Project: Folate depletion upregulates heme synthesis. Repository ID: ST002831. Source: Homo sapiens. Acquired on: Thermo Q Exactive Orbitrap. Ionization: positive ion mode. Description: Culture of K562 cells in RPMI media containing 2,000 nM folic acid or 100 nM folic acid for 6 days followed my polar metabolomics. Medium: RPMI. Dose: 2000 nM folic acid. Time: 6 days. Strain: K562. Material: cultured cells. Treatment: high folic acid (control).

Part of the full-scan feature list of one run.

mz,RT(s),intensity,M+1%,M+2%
127.050,395,3.6e6,-,-
109.040,395,3.0e6,-,-
156.029,395,2.1e6,-,-
189.087,395,2.1e6,-,-
214.083,395,2.0e6,-,-
153.030,395,2.0e6,-,-
172.024,395,1.7e6,-,-
329.050,397,1.1e8,14,2
346.077,397,2.5e7,15,2
351.032,397,1.5e7,13,3
448.109,397,7.1e6,18,-
171.040,397,4.5e6,-,-
333.093,397,3.9e6,15,-
120.066,397,3.8e6,6,-
367.006,397,2.9e6,15,-
336.093,397,2.4e6,12,-
432.114,397,1.9e6,-,-
139.050,399,3.0e6,-,-
205.119,401,3.5e6,10,-
204.051,401,2.1e6,-,-
189.040,403,2.5e7,7,1
129.018,403,1.2e7,5,-
211.022,403,3.9e6,9,-
132.102,405,6.6e6,-,-
113.071,405,2.5e6,-,-
86.097,405,2.4e6,-,-
198.040,405,1.8e6,9,-
157.061,412,4.9e6,6,-
292.049,412,2.4e6,11,-
289.056,414,5.0e6,11,2
334.113,414,2.1e6,16,-
208.082,414,2.0e6,9,-
406.135,416,2.3e6,17,-
173.056,418,2.9e6,8,-
290.135,418,1.8e6,12,-
195.038,418,1.8e6,6,-
118.086,420,4.0e7,6,1
72.081,420,9.5e6,4,-
124.100,420,2.5e6,-,-
127.050,423,2.1e6,4,-
214.083,425,1.7e6,-,-
129.066,427,3.9e6,5,-
70.065,431,1.3e7,-,-
177.051,431,4.4e6,7,-
145.025,431,2.9e6,-,-
261.108,434,7.1e6,12,-
116.071,436,5.9e8,0,1
122.085,436,6.2e6,-,-
117.068,436,2.1e6,-,-
117.074,438,3.6e7,2,-
116.075,438,3.9e6,-,-
241.155,440,3.8e6,12,-
116.067,440,3.3e6,-,-
269.075,440,2.4e6,11,-
146.165,440,2.1e6,12,-
116.076,442,2.5e6,-,-
247.093,446,1.2e7,10,1
235.038,446,2.4e6,9,4
182.081,451,5.1e7,10,-
165.055,451,1.7e7,10,-
136.076,451,1.5e7,11,-
123.044,451,6.6e6,8,-
206.103,451,4.5e6,10,-
147.044,451,3.8e6,10,-
119.049,451,3.8e6,8,-
192.109,451,3.5e6,-,-
175.072,455,7.7e6,6,-
171.077,455,2.0e6,9,-
189.087,459,7.2e6,8,-
122.081,459,4.3e6,4,-
89.035,464,4.0e6,-,-
257.027,464,3.1e6,10,-
162.113,466,9.7e6,7,-
318.082,466,2.2e6,13,-
366.133,468,1.8e6,14,-
89.035,470,5.0e7,-,-
89.035,475,8.5e7,2,-
177.062,475,6.0e6,4,-
200.103,475,3.0e6,10,-
385.129,477,2.9e6,16,4
249.108,479,3.9e6,9,-
261.108,481,3.2e7,11,1
173.092,481,2.1e6,7,-
199.024,483,1.9e6,10,-
188.036,485,3.4e6,5,-
225.048,488,2.6e6,10,-
166.054,490,5.7e7,5,4
172.067,490,1.3e7,-,-
149.027,490,8.4e6,6,5
203.067,492,1.7e7,8,-
185.056,492,7.3e6,8,-
167.045,492,2.7e6,-,-
214.071,492,2.3e6,9,-
137.035,494,2.1e6,6,-
374.070,494,1.9e6,14,-
269.040,494,1.8e6,-,-
178.071,496,1.5e7,7,1
116.071,496,8.6e6,6,-
247.058,496,7.7e6,7,-
118.086,496,4.1e6,-,-
182.082,496,2.4e6,-,-
171.113,496,1.9e6,12,-
159.027,498,7.2e6,4,-
314.054,498,2.8e6,7,-
311.029,498,2.7e6,10,-
447.066,498,1.9e6,15,-
303.050,501,2.5e6,9,-
331.077,503,2.6e7,13,2
238.056,507,5.0e6,7,-
212.095,509,2.2e7,7,4
147.040,509,1.2e7,-,-
212.056,509,9.4e6,9,-
298.094,509,9.2e6,9,-
334.077,509,7.4e6,13,3
245.066,509,3.5e6,9,-
369.114,509,3.0e6,13,-
204.051,509,2.8e6,-,-
276.196,509,2.6e6,19,-
297.098,509,2.1e6,-,-
172.024,509,1.8e6,-,-
219.098,511,8.7e6,9,-
258.045,511,3.3e6,-,-
274.092,511,3.2e6,14,-
338.050,513,2.9e6,-,-
275.087,515,5.9e6,11,-
713.067,515,3.2e6,7,84
711.070,515,2.7e6,-,-
340.047,515,2.4e6,-,-
159.040,515,2.2e6,7,-
216.050,515,2.1e6,9,-
446.054,515,1.9e6,-,-
198.097,518,3.5e7,7,-
203.053,518,1.8e7,6,-
180.087,518,1.3e7,7,-
380.112,518,1.0e7,13,-
145.050,518,4.8e6,-,-
85.029,518,3.7e6,-,-
127.039,518,2.9e6,-,-
342.120,518,2.4e6,-,-
162.076,518,2.1e6,-,-
163.060,518,2.0e6,-,-
120.066,520,3.4e7,5,-
132.066,520,1.3e7,-,-
102.055,520,6.8e6,-,-
349.118,520,2.1e6,-,-
156.077,522,5.6e7,7,-
441.163,522,1.9e7,22,3
74.060,522,3.9e6,-,-
146.165,522,2.7e6,11,-
402.133,522,2.6e6,-,-
336.087,524,4.4e6,-,-
132.077,526,1.8e7,-,-
280.092,526,1.7e7,-,-
537.196,526,6.4e6,15,-
110.071,526,3.5e6,-,-
258.133,526,1.9e6,-,-
257.998,526,1.8e6,-,-
515.214,528,4.7e7,18,4
104.107,528,2.1e7,7,-
258.099,528,1.3e7,-,-
258.096,528,1.3e7,-,-
259.108,528,6.5e6,-,-
296.066,528,1.8e6,-,-
258.110,530,2.0e9,9,1
284.106,530,9.6e6,7,-
362.084,530,7.2e6,11,-
125.000,530,5.5e6,-,-
262.103,530,5.4e6,26,-
184.074,530,4.7e6,-,-
446.160,530,3.1e6,-,-
283.110,530,1.8e6,-,-
132.066,533,7.2e7,5,-
86.060,533,3.7e6,-,-
258.129,533,3.2e6,-,-
258.088,533,3.0e6,-,-
258.002,533,2.3e6,-,-
187.035,535,3.8e6,-,-
83.060,535,3.8e6,-,-
129.066,539,1.5e8,5,-
230.096,539,2.5e6,15,-
348.070,541,4.5e6,9,-
114.066,541,1.8e6,-,-
170.058,543,6.9e6,-,-
320.091,543,3.8e6,13,-
146.165,543,3.1e6,-,-
332.562,548,3.1e7,25,-
123.055,548,1.1e7,6,-
542.069,548,5.2e6,17,5
524.059,548,2.1e6,19,-
147.070,548,2.0e6,-,-
428.037,548,1.7e6,-,-
664.117,550,3.6e7,27,7
146.093,550,2.0e7,-,-
130.055,552,3.7e6,-,-
147.070,552,3.7e6,-,-
130.045,552,3.5e6,-,-
147.082,552,2.6e6,-,-
102.055,552,2.3e6,-,-
147.077,554,5.5e8,6,1
130.050,554,5.4e8,5,1
